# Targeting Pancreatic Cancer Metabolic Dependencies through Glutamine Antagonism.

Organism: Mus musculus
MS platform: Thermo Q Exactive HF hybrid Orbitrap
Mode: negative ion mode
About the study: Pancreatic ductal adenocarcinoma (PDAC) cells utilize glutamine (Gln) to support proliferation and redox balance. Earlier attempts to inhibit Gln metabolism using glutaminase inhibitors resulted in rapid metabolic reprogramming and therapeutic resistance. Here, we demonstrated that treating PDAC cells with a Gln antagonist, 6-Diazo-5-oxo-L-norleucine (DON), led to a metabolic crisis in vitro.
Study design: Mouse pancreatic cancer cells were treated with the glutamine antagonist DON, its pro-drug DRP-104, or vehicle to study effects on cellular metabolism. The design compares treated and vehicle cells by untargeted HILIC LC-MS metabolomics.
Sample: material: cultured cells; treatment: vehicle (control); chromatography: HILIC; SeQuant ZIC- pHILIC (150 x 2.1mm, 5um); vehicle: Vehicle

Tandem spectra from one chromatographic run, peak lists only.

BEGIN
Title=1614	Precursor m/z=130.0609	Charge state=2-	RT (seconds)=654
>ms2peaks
121.9386 ... 10000,
121.9154 ... 7949,
78.0408 ... 6943,
78.0279 ... 6816,
121.9573 ... 6694,
78.0494 ... 6177,
88.0392 ... 6001,
78.0550 ... 3264,
78.0641 ... 2954,
121.9850 ... 2539,
110.5341 ... 2415,
121.9246 ... 2189,
78.0212 ... 2148,
78.0169 ... 2061
END

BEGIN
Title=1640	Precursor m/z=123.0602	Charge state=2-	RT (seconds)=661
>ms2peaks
78.0518 ... 10000,
77.0275 ... 9614,
78.0406 ... 8159,
78.0310 ... 6777,
78.0254 ... 3840,
78.0166 ... 3145,
78.0641 ... 3125,
110.5032 ... 2395,
110.5208 ... 2272,
93.7709 ... 2269,
78.0450 ... 2220,
110.5120 ... 2024,
128.9039 ... 1841,
125.6705 ... 1714
END

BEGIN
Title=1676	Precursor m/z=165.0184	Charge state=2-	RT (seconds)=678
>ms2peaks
121.0284 ... 10000,
121.9391 ... 2075,
121.9191 ... 1810,
78.0511 ... 1753,
78.0315 ... 1582,
121.9573 ... 1300,
78.0426 ... 1122,
165.0184 ... 870,
121.9841 ... 732,
78.0566 ... 685,
110.3824 ... 678,
78.0647 ... 671,
78.0203 ... 618,
121.9686 ... 573
END

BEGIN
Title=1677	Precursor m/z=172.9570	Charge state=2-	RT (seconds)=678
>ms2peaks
154.9466 ... 10000,
172.9571 ... 1628,
121.9383 ... 1102,
78.0537 ... 1057,
121.9673 ... 841,
121.9153 ... 721,
76.9691 ... 697,
78.0338 ... 578,
78.0455 ... 484,
121.9492 ... 479,
78.0401 ... 413,
121.9569 ... 373,
110.1460 ... 373,
121.9263 ... 341
END

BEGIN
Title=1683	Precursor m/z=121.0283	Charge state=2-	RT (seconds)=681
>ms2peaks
78.0514 ... 10000,
78.0415 ... 6340,
78.0292 ... 5633,
78.0571 ... 5348,
78.0378 ... 4676,
121.0281 ... 4277,
78.0171 ... 4181,
128.5454 ... 3574,
78.0665 ... 3218,
78.0248 ... 3178,
110.2084 ... 3080,
128.5565 ... 2782,
78.0044 ... 2690,
78.0621 ... 2406
END

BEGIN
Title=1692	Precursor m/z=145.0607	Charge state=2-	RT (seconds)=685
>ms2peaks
121.9411 ... 10000,
121.9633 ... 7490,
78.0320 ... 7090,
127.0502 ... 5337,
121.9144 ... 5234,
78.0561 ... 4678,
78.0503 ... 4390,
145.0612 ... 4258,
78.0399 ... 3630,
78.0452 ... 3418,
78.0664 ... 3154,
121.9322 ... 3015,
121.9251 ... 2939,
110.2786 ... 2747
END

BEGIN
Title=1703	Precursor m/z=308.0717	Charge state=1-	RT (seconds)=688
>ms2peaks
143.0453 ... 10000,
308.0746 ... 9795,
128.0343 ... 5718,
121.9414 ... 5142,
121.9188 ... 4038,
272.0889 ... 3728,
78.0541 ... 3625,
212.0456 ... 2861,
210.0886 ... 2856,
254.0783 ... 2781,
121.9682 ... 2349,
162.0024 ... 2111,
78.0288 ... 2041,
78.0457 ... 1975
END

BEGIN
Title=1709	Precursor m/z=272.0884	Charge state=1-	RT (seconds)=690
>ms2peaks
143.0453 ... 10000,
128.0344 ... 4365,
210.0882 ... 2329,
179.0455 ... 1670,
272.0888 ... 1505,
121.9659 ... 1476,
121.9211 ... 1422,
78.0519 ... 1421,
78.0418 ... 1178,
78.0289 ... 1094,
121.9461 ... 1071,
74.0238 ... 1051,
99.0553 ... 1014,
254.0791 ... 955
END

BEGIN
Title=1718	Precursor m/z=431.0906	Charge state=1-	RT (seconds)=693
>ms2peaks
306.0765 ... 10000,
124.0063 ... 7456,
79.9564 ... 3838,
121.9419 ... 2452,
121.9179 ... 2339,
78.0311 ... 2012,
78.0512 ... 1649,
78.0425 ... 1439,
143.0457 ... 1337,
121.9574 ... 1329,
78.0656 ... 1124,
121.9689 ... 1123,
272.0891 ... 1094,
78.0570 ... 1061
END

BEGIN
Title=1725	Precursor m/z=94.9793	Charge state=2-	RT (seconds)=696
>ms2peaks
76.9690 ... 10000,
94.9796 ... 5840,
78.0537 ... 345,
78.0311 ... 329,
78.0413 ... 250
END

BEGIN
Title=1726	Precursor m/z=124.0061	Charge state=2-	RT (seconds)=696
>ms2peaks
79.9563 ... 10000,
124.0064 ... 7588,
121.9457 ... 480,
121.9204 ... 476,
121.9638 ... 433,
78.0557 ... 414,
78.0334 ... 380,
78.0458 ... 244
END

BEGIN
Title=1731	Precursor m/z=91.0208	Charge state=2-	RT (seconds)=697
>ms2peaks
93.0003 ... 10000,
74.9897 ... 7515,
78.0317 ... 1760,
59.9661 ... 1333,
78.0553 ... 1265,
78.0447 ... 890,
91.0207 ... 841,
78.0488 ... 810,
75.9608 ... 634,
78.0396 ... 623,
78.0650 ... 602,
78.0596 ... 461,
78.0199 ... 460,
78.0273 ... 298
END

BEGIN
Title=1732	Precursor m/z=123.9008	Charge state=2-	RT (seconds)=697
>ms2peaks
79.9563 ... 10000,
123.9011 ... 970,
121.9377 ... 312,
78.0525 ... 282,
78.0421 ... 255,
78.0293 ... 245,
121.9573 ... 206
END

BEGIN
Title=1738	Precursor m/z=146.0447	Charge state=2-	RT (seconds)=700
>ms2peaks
102.0551 ... 10000,
128.0345 ... 5767,
121.9440 ... 4734,
78.0299 ... 4617,
121.9210 ... 4414,
78.0420 ... 4207,
121.9613 ... 4048,
146.0447 ... 2632,
78.0508 ... 2412,
78.0564 ... 2292,
78.0651 ... 2008,
78.0187 ... 1840,
128.3681 ... 1646,
121.8983 ... 1479
END

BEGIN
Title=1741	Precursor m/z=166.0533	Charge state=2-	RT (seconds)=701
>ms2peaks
166.0537 ... 10000,
79.9563 ... 5488,
121.9415 ... 1875,
78.0439 ... 1426,
121.9662 ... 1235,
121.9246 ... 977,
78.0558 ... 950,
78.0287 ... 838,
78.0342 ... 776,
121.9138 ... 681,
78.0672 ... 541,
121.8965 ... 541,
121.9889 ... 524,
78.0388 ... 479
END

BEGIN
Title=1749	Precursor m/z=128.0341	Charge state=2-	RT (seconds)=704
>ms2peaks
128.0344 ... 10000,
121.9415 ... 9116,
78.0313 ... 6963,
78.0541 ... 6523,
78.0408 ... 5547,
121.9241 ... 4890,
121.9666 ... 4849,
78.0655 ... 2803,
121.9563 ... 2058,
78.0218 ... 2056,
121.9132 ... 2029,
78.0582 ... 1937,
121.9495 ... 1885,
110.3816 ... 1882
END

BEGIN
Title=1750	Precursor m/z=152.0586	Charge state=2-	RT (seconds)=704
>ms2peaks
107.0654 ... 10000,
134.0481 ... 5293,
152.0588 ... 3928,
121.9404 ... 2046,
121.9624 ... 1626,
78.0307 ... 1575,
78.0517 ... 1121,
121.9239 ... 1008,
121.9128 ... 775,
78.0398 ... 770,
78.0630 ... 687,
121.8958 ... 574,
121.9547 ... 536,
78.0574 ... 531
END

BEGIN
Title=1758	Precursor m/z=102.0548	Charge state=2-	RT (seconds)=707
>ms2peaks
102.0550 ... 10000,
78.0309 ... 5068,
78.0512 ... 4199,
78.0398 ... 3743,
78.0182 ... 1871,
78.0567 ... 1780,
78.0454 ... 1606,
78.0607 ... 1591,
78.0229 ... 1475,
78.0085 ... 1405,
110.3400 ... 1357,
110.3222 ... 1355,
58.7444 ... 1078,
80.6108 ... 1034
END

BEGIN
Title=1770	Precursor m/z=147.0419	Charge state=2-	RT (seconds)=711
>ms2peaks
103.0582 ... 10000,
103.0516 ... 7603,
129.0374 ... 5830,
121.9369 ... 3230,
78.0314 ... 3225,
102.0547 ... 2742,
78.0555 ... 2487,
121.9580 ... 2341,
121.9225 ... 2166,
78.0445 ... 1447,
78.0652 ... 1229,
78.0499 ... 1229,
121.9481 ... 1192,
121.9688 ... 1149
END

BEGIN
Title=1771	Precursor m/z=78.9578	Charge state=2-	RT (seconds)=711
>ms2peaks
78.9580 ... 10000,
95.2838 ... 155,
75.1253 ... 120,
53.1480 ... 102,
83.3856 ... 97
END

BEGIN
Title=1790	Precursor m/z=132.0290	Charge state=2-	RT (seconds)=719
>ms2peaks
88.0394 ... 10000,
132.0293 ... 2627,
115.0026 ... 1935,
121.9657 ... 1709,
78.0320 ... 1692,
78.0434 ... 1677,
71.0129 ... 1561,
121.9484 ... 1255,
78.0573 ... 1249,
121.9370 ... 1181,
121.9260 ... 878,
121.9152 ... 826,
78.0657 ... 571,
78.0208 ... 566
END

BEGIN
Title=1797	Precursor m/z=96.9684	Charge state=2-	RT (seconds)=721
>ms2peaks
78.9580 ... 10000,
78.0321 ... 1311,
78.9656 ... 1298,
78.0524 ... 1176,
96.9683 ... 995,
78.0435 ... 952,
78.0662 ... 494,
78.0201 ... 398,
110.1897 ... 353,
110.1813 ... 296,
93.7687 ... 270,
110.1983 ... 258,
92.6215 ... 253,
70.9337 ... 244
END

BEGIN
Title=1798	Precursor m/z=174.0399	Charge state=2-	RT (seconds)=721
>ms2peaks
88.0394 ... 10000,
174.0402 ... 4331,
121.9435 ... 4211,
130.0500 ... 3960,
78.0536 ... 3538,
78.0316 ... 3325,
78.0414 ... 2966,
115.0024 ... 2158,
58.0286 ... 2120,
121.9119 ... 2097,
121.9315 ... 1971,
114.0186 ... 1896,
121.9681 ... 1808,
121.9233 ... 1731
END

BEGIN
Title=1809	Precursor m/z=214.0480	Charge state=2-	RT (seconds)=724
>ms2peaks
78.9580 ... 10000,
214.0480 ... 8979,
140.0110 ... 6597,
152.9948 ... 2147,
121.9428 ... 1925,
78.0510 ... 1744,
121.9151 ... 1486,
78.0312 ... 1477,
121.9649 ... 1353,
78.0396 ... 981,
78.0175 ... 663,
78.0259 ... 612,
78.0564 ... 611,
121.9322 ... 577
END

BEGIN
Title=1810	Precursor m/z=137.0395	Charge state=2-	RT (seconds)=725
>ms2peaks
92.0465 ... 10000,
137.0399 ... 3320,
119.0161 ... 2358,
74.0229 ... 1510,
121.9426 ... 846,
121.9630 ... 704,
78.0306 ... 687,
121.9154 ... 547,
78.0562 ... 463,
119.0290 ... 417,
78.0394 ... 403,
78.0452 ... 359,
78.0507 ... 315,
121.9846 ... 298
END

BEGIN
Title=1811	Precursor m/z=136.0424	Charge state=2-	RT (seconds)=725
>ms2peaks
91.0493 ... 10000,
121.9390 ... 5068,
121.9598 ... 3184,
78.0323 ... 2764,
78.0509 ... 2400,
119.0161 ... 2327,
78.0401 ... 2253,
78.0564 ... 2064,
136.0423 ... 1890,
121.9130 ... 1768,
78.0667 ... 1621,
110.0936 ... 1528,
74.0228 ... 1495,
78.0189 ... 1411
END

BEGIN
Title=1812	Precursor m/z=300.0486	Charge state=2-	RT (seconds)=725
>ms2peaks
78.9580 ... 10000,
300.0493 ... 4917,
121.9401 ... 1420,
78.0305 ... 1201,
78.0541 ... 1050,
121.9203 ... 1046,
96.9687 ... 995,
121.9661 ... 829,
78.0410 ... 745,
121.9551 ... 511,
110.0029 ... 489,
78.0614 ... 459,
78.0204 ... 434,
121.9095 ... 417
END

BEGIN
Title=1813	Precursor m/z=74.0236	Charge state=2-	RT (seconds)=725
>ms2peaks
74.0237 ... 10000,
78.0431 ... 1735,
78.0564 ... 1550,
78.0341 ... 864,
78.0289 ... 580,
78.0194 ... 528,
78.0510 ... 471,
78.0679 ... 380,
77.9991 ... 344,
78.0633 ... 307,
65.2369 ... 286,
68.5052 ... 269
END

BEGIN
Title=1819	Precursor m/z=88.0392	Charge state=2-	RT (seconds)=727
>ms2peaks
88.0393 ... 10000,
78.0309 ... 4233,
78.0510 ... 2869,
78.0396 ... 1924,
78.0447 ... 1757,
93.7689 ... 1245,
78.0564 ... 1176,
78.0675 ... 1014,
78.0071 ... 992,
78.0629 ... 886,
78.0607 ... 849,
78.0169 ... 833,
69.5342 ... 816,
70.2418 ... 733
END

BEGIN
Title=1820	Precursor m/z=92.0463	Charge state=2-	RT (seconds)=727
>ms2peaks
92.0463 ... 10000,
78.0279 ... 7188,
78.0540 ... 6382,
78.0424 ... 6255,
78.0371 ... 3752,
78.0190 ... 3545,
93.9999 ... 3430,
78.0485 ... 3386,
78.0587 ... 2815,
73.8100 ... 2059,
78.0647 ... 1831,
93.7549 ... 1560,
59.3965 ... 1506,
64.2792 ... 1494
END

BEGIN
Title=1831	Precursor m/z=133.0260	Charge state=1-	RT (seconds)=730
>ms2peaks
89.0362 ... 10000,
89.0425 ... 7734,
121.9392 ... 6250,
78.0539 ... 5488,
78.0301 ... 5146,
78.0425 ... 4832,
121.9587 ... 3750,
115.0028 ... 2712,
116.0061 ... 2649,
88.0393 ... 2485,
121.9250 ... 2317,
121.9146 ... 2169,
78.0178 ... 2048,
78.0230 ... 1974
END

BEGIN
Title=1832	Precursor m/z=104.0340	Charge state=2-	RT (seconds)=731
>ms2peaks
74.0238 ... 10000,
121.9392 ... 8394,
121.9620 ... 7227,
72.0080 ... 6621,
78.0433 ... 6001,
121.9219 ... 5903,
78.0548 ... 5610,
104.0339 ... 4487,
78.0285 ... 3987,
78.0198 ... 2781,
121.9844 ... 2729,
78.0494 ... 2632,
121.9524 ... 2502,
110.0253 ... 2382
END

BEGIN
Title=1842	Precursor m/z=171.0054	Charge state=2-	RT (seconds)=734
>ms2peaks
78.9580 ... 10000,
171.0062 ... 1158,
96.9590 ... 833,
121.9443 ... 779,
78.0541 ... 674,
96.9686 ... 646,
121.9610 ... 617,
121.9223 ... 565,
78.0337 ... 480,
78.0450 ... 417,
78.0282 ... 247,
78.0672 ... 225,
121.9884 ... 214,
78.0582 ... 206
END

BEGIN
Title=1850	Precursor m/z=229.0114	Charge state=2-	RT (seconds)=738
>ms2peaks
78.9580 ... 10000,
211.0011 ... 2998,
96.9685 ... 2152,
138.9792 ... 1409,
229.0115 ... 1030,
121.9454 ... 345,
78.0300 ... 223
END

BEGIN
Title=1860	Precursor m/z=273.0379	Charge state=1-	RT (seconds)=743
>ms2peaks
273.0382 ... 10000,
78.9580 ... 4868,
110.9844 ... 2162,
121.9416 ... 1272,
241.0114 ... 1104,
78.0282 ... 1060,
78.0525 ... 1033,
121.9150 ... 1021,
121.9617 ... 947,
78.0418 ... 809,
78.0629 ... 569,
78.0461 ... 411,
121.9503 ... 396,
121.9253 ... 362
END

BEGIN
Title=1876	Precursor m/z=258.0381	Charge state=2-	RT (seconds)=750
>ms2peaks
171.0057 ... 10000,
78.9580 ... 6968,
258.0388 ... 1149,
121.9634 ... 864,
78.0539 ... 818,
121.9170 ... 814,
121.9367 ... 799,
78.0300 ... 779,
78.0401 ... 640,
121.9478 ... 441,
212.9413 ... 439,
78.0200 ... 408,
78.0456 ... 406,
78.0661 ... 298
END

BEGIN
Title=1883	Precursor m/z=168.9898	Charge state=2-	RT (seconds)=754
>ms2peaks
96.9686 ... 10000,
78.9580 ... 6309,
78.0540 ... 982,
121.9454 ... 892,
121.9177 ... 770,
121.9672 ... 720,
78.0427 ... 641,
78.0342 ... 513,
121.9290 ... 512,
121.9537 ... 468,
78.0647 ... 300,
78.0263 ... 299,
121.9880 ... 265,
78.0474 ... 264
END

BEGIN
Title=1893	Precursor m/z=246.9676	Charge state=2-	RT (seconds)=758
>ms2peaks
78.9580 ... 10000,
174.9464 ... 8271,
121.9445 ... 1665,
121.9213 ... 1268,
78.0324 ... 1191,
78.0547 ... 1174,
78.0451 ... 1128,
121.9632 ... 1085,
228.9571 ... 1030,
96.9683 ... 897,
78.0608 ... 688,
121.9752 ... 647,
121.9554 ... 617,
156.9357 ... 601
END

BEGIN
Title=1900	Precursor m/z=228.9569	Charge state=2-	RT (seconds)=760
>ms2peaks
78.9580 ... 10000,
121.9427 ... 1982,
78.0544 ... 1619,
78.0321 ... 1588,
121.9187 ... 1572,
121.9631 ... 1453,
211.6347 ... 1227,
96.9686 ... 1183,
78.0446 ... 1149,
211.0014 ... 772,
110.1894 ... 698,
228.9579 ... 676,
78.0641 ... 616,
182.1547 ... 543
END

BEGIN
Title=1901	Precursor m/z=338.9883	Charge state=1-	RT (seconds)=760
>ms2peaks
96.9686 ... 10000,
168.9901 ... 5464,
78.9580 ... 5449,
121.9449 ... 551,
210.9629 ... 419,
78.0564 ... 410,
78.0339 ... 402,
121.9700 ... 371,
121.9255 ... 363,
78.0437 ... 332
END

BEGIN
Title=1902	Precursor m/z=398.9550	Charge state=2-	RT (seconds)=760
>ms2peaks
78.9580 ... 10000,
228.9574 ... 6753,
96.9685 ... 3647,
290.9135 ... 2241,
380.9468 ... 1661,
362.9355 ... 1501,
121.9431 ... 1001,
78.0334 ... 990,
78.0564 ... 972,
168.9900 ... 956,
121.9632 ... 750,
211.1517 ... 677,
229.0123 ... 602,
156.9360 ... 567
END

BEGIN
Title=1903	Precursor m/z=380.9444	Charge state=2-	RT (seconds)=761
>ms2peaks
78.9580 ... 10000,
290.9137 ... 8335,
362.9355 ... 4182,
211.1375 ... 3252,
121.9678 ... 3240,
78.0361 ... 2666,
121.9218 ... 2629,
78.0457 ... 2600,
158.9247 ... 2329,
78.0588 ... 2278,
121.9570 ... 2148,
121.9416 ... 2018,
380.9459 ... 1859,
78.0535 ... 1644
END

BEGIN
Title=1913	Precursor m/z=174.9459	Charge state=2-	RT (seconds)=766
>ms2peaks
78.9580 ... 10000,
121.9448 ... 1851,
121.9658 ... 1567,
78.0451 ... 1302,
78.0561 ... 1235,
174.9464 ... 1105,
78.0371 ... 876,
121.9293 ... 872,
121.9548 ... 540,
78.0667 ... 536,
78.0500 ... 533,
121.9869 ... 468,
78.0237 ... 408,
110.2727 ... 400
END

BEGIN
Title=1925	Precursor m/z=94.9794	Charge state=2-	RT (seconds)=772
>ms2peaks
76.9690 ... 10000,
94.9796 ... 5757,
78.0578 ... 256,
78.0347 ... 254
END

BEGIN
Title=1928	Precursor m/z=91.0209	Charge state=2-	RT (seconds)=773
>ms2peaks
93.0003 ... 10000,
74.9897 ... 6504,
59.9662 ... 1276,
78.0356 ... 1082,
91.0211 ... 1000,
78.0593 ... 871,
78.0527 ... 742,
78.0693 ... 624,
75.9610 ... 585,
78.0227 ... 547,
78.0089 ... 335,
78.0639 ... 313,
73.9237 ... 253,
79.8051 ... 237
END

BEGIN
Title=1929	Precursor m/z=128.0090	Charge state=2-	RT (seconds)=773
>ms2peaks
78.0572 ... 10000,
121.9666 ... 8945,
78.0519 ... 8740,
78.0331 ... 7920,
121.9568 ... 7900,
121.9515 ... 7256,
121.9197 ... 6787,
78.0439 ... 6035,
128.0096 ... 5195,
110.0739 ... 4619,
121.8997 ... 4458,
121.9409 ... 4448,
121.9917 ... 4302,
121.9313 ... 4292
END

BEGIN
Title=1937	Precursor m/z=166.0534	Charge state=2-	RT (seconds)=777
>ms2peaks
166.0537 ... 10000,
79.9562 ... 5273,
78.0326 ... 1547,
78.0543 ... 1425,
121.9391 ... 1261,
78.0446 ... 1249,
121.9696 ... 1243,
121.9259 ... 1187,
121.9512 ... 954,
110.3060 ... 617,
121.9008 ... 613,
121.9885 ... 562,
78.0198 ... 521,
121.9153 ... 446
END

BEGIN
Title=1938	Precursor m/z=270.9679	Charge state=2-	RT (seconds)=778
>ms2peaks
78.9580 ... 10000,
252.9578 ... 1638,
270.9678 ... 1285,
121.9493 ... 1254,
78.0564 ... 1216,
78.0452 ... 1056,
121.9206 ... 1036,
121.9722 ... 911,
78.0364 ... 804,
211.7125 ... 799,
156.9354 ... 714,
78.0682 ... 574,
78.0308 ... 517,
121.9383 ... 517
END

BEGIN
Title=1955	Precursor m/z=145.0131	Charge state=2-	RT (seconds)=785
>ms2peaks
121.9251 ... 10000,
121.9539 ... 9155,
78.0500 ... 8901,
78.0346 ... 8003,
78.0609 ... 7905,
121.9762 ... 7314,
121.9412 ... 7217,
78.0294 ... 5186,
121.9633 ... 4758,
78.0542 ... 4746,
78.0208 ... 4697,
110.0193 ... 3965,
78.0430 ... 3950,
128.3277 ... 3948
END

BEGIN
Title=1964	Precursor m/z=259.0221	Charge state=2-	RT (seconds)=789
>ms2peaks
78.9580 ... 10000,
96.9686 ... 4619,
171.0057 ... 3684,
259.0227 ... 2830,
121.9178 ... 989,
78.0531 ... 920,
241.0110 ... 781,
121.9450 ... 765,
78.0426 ... 737,
138.9791 ... 721,
121.9675 ... 689,
78.0282 ... 673,
121.9338 ... 470,
78.0648 ... 446
END

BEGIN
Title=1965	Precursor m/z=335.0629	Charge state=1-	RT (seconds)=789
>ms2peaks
335.0643 ... 10000,
78.9580 ... 4221,
152.9953 ... 1748,
121.9428 ... 1512,
154.9989 ... 1416,
78.0537 ... 1345,
243.0157 ... 1305,
209.8450 ... 1289,
78.0309 ... 1249,
80.9622 ... 1228,
121.9515 ... 1102,
78.0410 ... 1072,
121.9240 ... 865,
121.9669 ... 850
END

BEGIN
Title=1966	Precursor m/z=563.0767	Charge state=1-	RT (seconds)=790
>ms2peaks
333.0595 ... 10000,
78.9580 ... 3818,
209.8387 ... 2515,
121.9405 ... 2363,
121.9630 ... 1793,
78.0474 ... 1700,
78.0307 ... 1688,
121.9543 ... 1249,
121.9231 ... 1229,
78.0578 ... 1143,
78.0396 ... 1088,
109.9404 ... 839,
78.0512 ... 817,
152.9956 ... 787
END

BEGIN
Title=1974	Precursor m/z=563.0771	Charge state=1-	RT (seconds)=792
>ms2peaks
333.0596 ... 10000,
78.9580 ... 3237,
121.9411 ... 2664,
121.9195 ... 2046,
78.0311 ... 1904,
209.8328 ... 1434,
78.0430 ... 1406,
121.9688 ... 1296,
209.8590 ... 1235,
487.7364 ... 1011,
78.0514 ... 959,
152.9954 ... 952,
78.0568 ... 939,
78.0651 ... 905
END

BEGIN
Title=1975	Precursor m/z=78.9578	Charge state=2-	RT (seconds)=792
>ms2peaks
78.9580 ... 10000,
93.7660 ... 147,
51.5601 ... 110,
53.3344 ... 96,
64.9132 ... 93,
72.5675 ... 93,
56.3964 ... 91,
72.0480 ... 90,
73.8386 ... 89,
85.2202 ... 87
END

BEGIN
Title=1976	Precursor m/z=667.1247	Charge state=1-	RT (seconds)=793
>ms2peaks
333.0596 ... 10000,
78.9580 ... 2747,
152.9951 ... 1174,
121.9402 ... 623,
121.9184 ... 546,
78.0546 ... 518,
78.0289 ... 416,
121.9675 ... 403,
241.0128 ... 379,
487.7746 ... 312,
78.0403 ... 308,
96.9686 ... 289,
121.9560 ... 261,
121.8954 ... 235
END

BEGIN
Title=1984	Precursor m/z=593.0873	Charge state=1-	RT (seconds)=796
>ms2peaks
333.0596 ... 10000,
78.9580 ... 3379,
78.0300 ... 2380,
121.9640 ... 2333,
78.0416 ... 2065,
78.0509 ... 1786,
121.9232 ... 1722,
121.9530 ... 1589,
121.9349 ... 1499,
121.9120 ... 1377,
78.0654 ... 1238,
152.9947 ... 1147,
78.0185 ... 1000,
121.9454 ... 817
END

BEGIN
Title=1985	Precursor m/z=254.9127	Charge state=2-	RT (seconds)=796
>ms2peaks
236.9027 ... 10000,
78.9580 ... 3718,
156.9353 ... 3525,
121.9642 ... 1908,
78.0543 ... 1764,
254.9116 ... 1625,
121.9368 ... 1598,
78.0290 ... 1277,
121.9152 ... 1211,
78.0401 ... 1124,
213.0191 ... 1011,
121.9481 ... 939,
78.0349 ... 771,
109.9213 ... 743
END

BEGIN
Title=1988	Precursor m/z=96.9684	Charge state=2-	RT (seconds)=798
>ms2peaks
78.9580 ... 10000,
96.9682 ... 972
END

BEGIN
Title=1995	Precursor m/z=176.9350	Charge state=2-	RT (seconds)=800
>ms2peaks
78.9580 ... 10000,
158.9246 ... 2681,
176.9354 ... 2532,
121.9428 ... 284,
78.0531 ... 213
END

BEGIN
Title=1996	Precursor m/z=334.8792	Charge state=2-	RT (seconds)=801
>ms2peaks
236.9027 ... 10000,
78.9580 ... 5312,
254.9135 ... 2847,
218.8918 ... 1818,
121.9403 ... 1487,
78.0556 ... 1405,
316.8686 ... 1355,
78.0324 ... 1346,
334.8796 ... 1271,
78.0453 ... 1099,
298.8588 ... 1057,
121.9715 ... 927,
156.9357 ... 903,
121.9603 ... 743
END
